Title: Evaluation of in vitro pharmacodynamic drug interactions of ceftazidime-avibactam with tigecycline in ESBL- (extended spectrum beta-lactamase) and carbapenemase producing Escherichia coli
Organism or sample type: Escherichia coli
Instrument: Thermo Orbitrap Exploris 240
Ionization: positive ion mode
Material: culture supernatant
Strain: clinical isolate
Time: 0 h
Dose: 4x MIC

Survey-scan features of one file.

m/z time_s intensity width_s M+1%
325.1754 167 3.6e6 20 18
245.1494 167 1.1e6 28 -
166.0721 167 1.1e6 6 -
251.1611 167 7.6e5 20 -
578.3175 167 7.1e5 11 -
326.1706 168 1.5e6 18 -
279.1602 168 1.3e6 8 -
229.1470 168 1.0e6 19 -
130.0497 168 9.9e5 160 -
279.1779 168 9.9e5 10 -
231.1583 168 5.7e5 44 -
599.3278 169 1.2e6 21 -
360.1953 170 4.7e6 13 21
70.0650 170 3.3e6 18 -
647.3277 170 1.9e6 9 33
61.0395 170 9.1e5 6 -
594.3852 170 7.7e5 9 -
280.1674 170 7.6e5 6 -
228.4177 170 6.5e5 7 -
749.4063 172 1.1e6 10 -
124.0391 172 1.0e6 18 -
427.3022 172 7.4e5 8 -
229.1636 172 6.9e5 13 -
306.1082 173 1.9e6 6 34
156.1129 173 8.9e5 6 -
288.0976 173 8.8e5 6 -
272.1391 173 7.5e5 10 -
558.3277 174 1.9e6 18 -
251.1417 174 1.6e6 28 -
701.4070 175 1.3e6 23 41
721.3866 175 1.6e6 14 42
378.2132 175 1.1e6 21 -
741.4283 175 9.9e5 10 -
164.0704 176 8.2e5 12 -
633.3120 176 7.6e5 11 -
492.2894 177 4.9e6 14 -
251.1431 177 1.7e6 21 -
721.4484 177 8.8e5 12 47
559.3311 177 6.8e5 18 -
240.1017 178 6.1e6 11 16
247.1187 178 1.5e6 19 -
206.1173 178 5.6e5 11 -
358.1428 178 5.6e5 20 -
408.2489 179 6.5e6 12 25
644.3755 179 2.1e6 9 42
265.1617 179 8.4e5 9 -
209.1283 179 8.3e5 18 -
350.2071 180 5.7e6 11 21
114.0660 180 5.6e6 6 -
265.1450 180 1.1e6 8 -
580.3698 180 1.1e6 12 36
699.3908 180 9.5e5 21 -
493.2922 180 8.6e5 14 -
597.3119 180 6.7e5 20 -
289.1754 180 5.6e5 8 -
85.0759 181 1.4e6 8 -
735.3910 181 1.1e6 10 -
245.1281 181 9.2e5 9 -
513.2675 181 9.1e5 10 -
362.2106 181 8.9e5 12 -
658.3781 181 7.6e5 8 57
521.1727 181 7.4e5 10 31
416.2152 181 7.0e5 10 -
656.3653 181 6.4e5 8 -
719.4325 181 6.2e5 13 57
266.1516 181 6.1e5 9 -
261.0901 182 3.4e6 18 12
120.0807 182 2.9e6 14 11
445.3015 182 2.2e6 12 24
622.3800 182 2.0e6 10 37
235.1438 182 7.9e5 11 -
607.3802 182 7.5e5 22 53
635.4114 182 6.8e5 7 -
219.1490 182 6.5e5 14 -
266.1508 182 6.5e5 9 -
229.1473 183 1.2e6 10 -
624.3963 183 7.8e5 9 44
364.2227 183 5.8e5 7 -
525.2700 184 2.6e6 15 31
285.1342 185 3.5e6 19 18
229.1472 185 1.5e6 19 -
265.1469 185 1.2e6 12 -
385.2804 185 8.5e5 11 -
189.1020 185 7.9e5 10 -
396.1948 186 1.6e6 13 23
556.3332 186 1.0e6 19 36
287.1710 188 3.4e6 9 13
70.0650 190 3.1e6 15 8
429.2815 191 1.2e6 15 22
357.1652 192 2.3e6 14 21
229.1480 192 1.7e6 17 -
415.2546 193 1.5e6 35 -
342.2132 193 1.3e6 15 -
104.0527 194 1.3e6 5 -
120.0806 195 1.2e6 5 -
487.3120 195 1.0e6 19 -
587.3277 195 8.3e5 13 34
231.1622 197 2.0e6 13 -
185.1282 197 1.2e6 18 -
313.1543 198 9.4e5 9 24
619.3439 199 9.0e5 17 42
305.1489 200 1.6e6 15 -
271.1021 200 1.6e6 21 18
227.1752 200 1.3e6 15 -
655.4382 200 6.2e5 15 -
556.3696 201 2.7e6 17 32
249.0901 201 1.5e6 17 13
346.2333 202 1.5e6 23 28
641.4221 202 9.2e5 22 47
584.3215 202 8.9e5 12 40
231.2175 202 7.9e5 12 -
479.2527 202 6.9e5 12 -
445.3016 203 1.0e6 17 -
417.2162 203 1.0e6 18 19
87.0996 203 6.2e5 10 -
213.1596 204 3.2e6 39 -
413.2754 204 3.0e6 21 22
643.4379 204 3.0e6 16 37
229.1472 204 1.0e6 15 -
460.2633 204 7.8e5 46 19
187.1075 204 5.9e5 91 -
578.3544 205 1.5e6 33 -
653.4197 206 8.5e5 19 -
231.1620 207 4.2e6 12 -
631.2964 207 8.7e5 15 -
297.1264 208 5.9e6 28 16
359.1597 209 3.1e6 18 24
557.4013 209 9.4e5 28 -
105.1039 210 6.3e5 15 -
60.0442 211 9.8e5 16 -
316.2103 211 6.7e5 18 -
522.4218 212 5.3e6 7 25
633.3119 212 3.4e6 18 37
231.1815 212 1.1e6 9 -
718.3646 212 9.2e5 14 47
548.3916 212 7.4e5 16 -
171.1490 213 4.2e6 13 10
317.2199 213 8.4e5 19 -
231.1512 213 6.5e5 19 -
302.2071 214 2.0e6 19 -
532.3698 214 1.2e6 17 -
245.1280 214 8.2e5 12 -
550.3340 215 3.3e6 21 32
482.2966 215 1.2e6 19 31
437.3693 215 1.2e6 8 -
200.1473 215 9.8e5 19 -
281.0985 215 9.5e5 11 -
259.1650 215 8.6e5 16 -
364.1864 215 7.5e5 11 -
231.2194 216 1.7e6 12 -
570.3026 216 9.7e5 16 -
228.4160 216 9.4e5 13 -
562.3802 216 8.0e5 35 -
138.0911 216 5.6e5 10 -
399.2598 216 4.1e6 19 -
547.3890 216 3.7e6 20 -
497.2422 216 9.2e5 16 -
229.0972 216 9.0e5 13 -
231.1796 217 3.9e6 20 -
72.0794 217 3.8e6 21 -
459.2597 217 3.1e6 46 -
651.4065 217 2.9e6 12 36
247.1437 217 2.1e6 15 -
231.1236 217 1.6e6 6 -
121.0646 217 1.2e6 9 -
354.1786 217 1.2e6 25 -
104.1100 217 5.7e5 11 -
233.1769 218 4.3e6 24 -
566.3540 218 3.7e6 13 30
171.1490 218 2.9e6 6 -
231.2175 218 2.0e6 15 -
358.1733 219 6.3e5 16 -
231.2630 219 6.1e5 31 -
231.1441 219 5.7e5 14 -
130.0973 220 5.7e6 6 -
231.1207 220 2.2e6 8 13
564.3384 220 1.9e6 18 39
338.2045 221 2.1e6 22 -
270.1997 221 1.4e6 5 -
219.1489 221 1.3e6 15 -
629.4220 221 1.2e6 12 -
585.4072 221 1.0e6 11 -
665.3381 221 9.2e5 15 -
548.3646 221 7.7e5 33 -
760.4698 221 5.8e5 12 52
270.1819 222 1.6e6 7 -
120.0806 222 1.2e6 17 -
185.1646 223 4.4e6 32 15
271.1892 223 3.3e6 12 16
211.1440 223 1.6e6 52 -
236.1157 223 1.1e6 19 -
400.2632 223 9.6e5 19 -
232.1672 224 6.8e6 26 11
491.2858 224 6.7e6 19 28
112.0868 224 2.4e6 9 -
586.2863 224 8.4e5 47 -
279.1333 224 8.0e5 19 -
461.2423 225 3.1e6 20 27
229.1465 225 1.2e6 10 -
461.3329 225 1.1e6 15 -
